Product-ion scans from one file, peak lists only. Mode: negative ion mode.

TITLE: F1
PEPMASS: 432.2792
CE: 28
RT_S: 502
89.006; 130
107.016; 999
108.020; 21
109.012; 20
237.222; 25
280.265; 20
324.255; 58
333.243; 23
432.278; 354
$$$$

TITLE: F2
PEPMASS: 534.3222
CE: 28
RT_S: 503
61.987; 999
233.097; 18
407.330; 20
471.326; 199
472.330; 39
$$$$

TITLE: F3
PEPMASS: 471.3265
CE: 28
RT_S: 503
63.961; 44
76.969; 33
79.956; 34
112.040; 51
169.098; 109
233.096; 94
254.249; 78
255.232; 84
294.244; 115
294.280; 48
320.259; 89
363.303; 40
380.303; 43
384.257; 133
385.262; 34
407.328; 64
471.326; 999
$$$$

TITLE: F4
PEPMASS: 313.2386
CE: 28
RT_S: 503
59.013; 999
251.238; 84
253.217; 84
313.238; 880
$$$$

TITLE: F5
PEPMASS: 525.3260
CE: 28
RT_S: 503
79.956; 507
80.964; 31
96.959; 53
163.076; 52
243.033; 79
523.350; 185
525.326; 999
$$$$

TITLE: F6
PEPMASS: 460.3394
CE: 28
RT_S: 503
61.987; 999
324.291; 43
413.341; 39
$$$$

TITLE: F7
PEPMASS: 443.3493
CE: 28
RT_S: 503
171.077; 90
254.249; 98
396.324; 227
397.345; 999
398.350; 243
443.351; 237
$$$$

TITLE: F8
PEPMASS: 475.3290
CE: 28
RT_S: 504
61.987; 528
135.030; 693
383.282; 245
384.286; 57
473.282; 707
473.338; 60
475.333; 999
$$$$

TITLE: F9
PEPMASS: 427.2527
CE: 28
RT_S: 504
89.977; 999
425.257; 248
$$$$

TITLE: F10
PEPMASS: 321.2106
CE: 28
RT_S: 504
96.959; 271
321.210; 999
$$$$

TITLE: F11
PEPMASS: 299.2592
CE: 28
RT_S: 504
141.128; 11
281.248; 15
299.259; 999
$$$$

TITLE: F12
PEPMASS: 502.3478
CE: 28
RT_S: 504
172.087; 313
200.119; 235
215.064; 75
410.318; 220
411.322; 70
438.350; 306
439.353; 94
487.325; 96
502.348; 999
$$$$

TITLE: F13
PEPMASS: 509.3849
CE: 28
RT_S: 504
509.388; 999
$$$$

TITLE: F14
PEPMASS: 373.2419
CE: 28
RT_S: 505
79.956; 13
96.959; 154
328.285; 17
373.242; 999
$$$$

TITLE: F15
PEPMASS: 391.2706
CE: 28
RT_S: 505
61.987; 999
$$$$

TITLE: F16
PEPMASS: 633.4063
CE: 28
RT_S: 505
202.134; 392
587.400; 999
588.404; 376
$$$$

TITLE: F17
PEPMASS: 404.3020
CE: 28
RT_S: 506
91.039; 915
358.297; 999
$$$$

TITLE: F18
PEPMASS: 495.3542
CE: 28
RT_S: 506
61.987; 766
91.039; 771
449.349; 999
$$$$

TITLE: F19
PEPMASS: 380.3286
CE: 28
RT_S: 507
334.286; 590
335.289; 133
336.301; 79
378.313; 57
380.328; 999
$$$$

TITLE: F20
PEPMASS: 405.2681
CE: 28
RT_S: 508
61.987; 387
93.000; 999
341.252; 453
358.296; 373
$$$$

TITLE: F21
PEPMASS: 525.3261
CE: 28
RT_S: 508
79.956; 478
80.964; 41
95.951; 66
96.959; 56
163.076; 45
243.033; 60
361.242; 100
523.348; 249
525.325; 999
$$$$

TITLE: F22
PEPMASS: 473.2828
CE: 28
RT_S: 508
135.030; 47
383.282; 22
384.256; 12
471.326; 72
473.282; 999
$$$$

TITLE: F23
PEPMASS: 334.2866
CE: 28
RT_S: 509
137.059; 140
334.286; 999
$$$$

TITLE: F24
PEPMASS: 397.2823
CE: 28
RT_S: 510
61.987; 999
397.279; 62
$$$$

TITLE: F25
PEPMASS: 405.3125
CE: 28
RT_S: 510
150.055; 278
167.082; 514
254.249; 403
405.312; 999
$$$$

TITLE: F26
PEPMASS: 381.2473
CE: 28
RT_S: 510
319.246; 248
363.237; 251
381.247; 999
$$$$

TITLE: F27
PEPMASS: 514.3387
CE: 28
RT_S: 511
61.987; 999
125.035; 213
196.072; 753
271.210; 181
322.277; 178
512.313; 754
$$$$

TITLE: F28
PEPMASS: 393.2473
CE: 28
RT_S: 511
329.249; 999
330.252; 256
393.247; 195
$$$$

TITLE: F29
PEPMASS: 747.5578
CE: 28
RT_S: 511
373.275; 999
374.278; 233
375.282; 20
747.559; 12
$$$$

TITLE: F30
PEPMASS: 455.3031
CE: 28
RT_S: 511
129.103; 27
135.030; 999
136.035; 48
407.328; 38
455.301; 27
$$$$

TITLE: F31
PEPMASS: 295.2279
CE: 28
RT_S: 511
293.212; 72
295.228; 999
$$$$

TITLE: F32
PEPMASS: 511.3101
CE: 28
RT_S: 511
56.925; 13
79.956; 173
80.964; 13
149.060; 52
165.055; 14
229.017; 188
230.020; 18
509.387; 16
511.310; 999
$$$$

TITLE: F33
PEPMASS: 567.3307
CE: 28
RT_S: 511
61.987; 301
101.060; 277
241.217; 54
255.233; 999
256.236; 151
567.330; 558
$$$$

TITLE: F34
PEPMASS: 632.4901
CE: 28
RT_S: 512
112.985; 49
211.134; 33
502.391; 43
514.388; 24
571.439; 27
614.479; 23
632.490; 999
$$$$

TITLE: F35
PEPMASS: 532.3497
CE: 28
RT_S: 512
61.987; 999
94.029; 279
120.045; 342
184.061; 335
$$$$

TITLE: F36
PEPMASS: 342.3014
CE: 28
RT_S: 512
59.013; 142
84.044; 530
93.000; 92
100.039; 123
239.238; 140
294.280; 174
342.301; 999
$$$$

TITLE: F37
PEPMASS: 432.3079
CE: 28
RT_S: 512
61.987; 999
107.016; 104
150.068; 39
162.068; 66
177.091; 91
255.196; 42
296.259; 48
322.274; 15
333.243; 19
385.314; 14
386.274; 68
387.277; 16
387.328; 12
397.274; 12
415.285; 46
416.289; 12
$$$$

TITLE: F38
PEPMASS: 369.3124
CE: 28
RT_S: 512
73.040; 71
100.039; 18
101.071; 11
113.071; 41
129.066; 134
131.082; 999
132.086; 46
292.252; 11
294.244; 119
295.247; 27
311.270; 16
351.301; 14
367.297; 28
369.312; 900
$$$$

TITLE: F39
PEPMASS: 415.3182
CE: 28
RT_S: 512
131.082; 438
294.243; 87
369.312; 999
370.316; 225
$$$$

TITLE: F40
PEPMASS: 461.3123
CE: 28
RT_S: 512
61.987; 999
97.340; 699
135.031; 744
$$$$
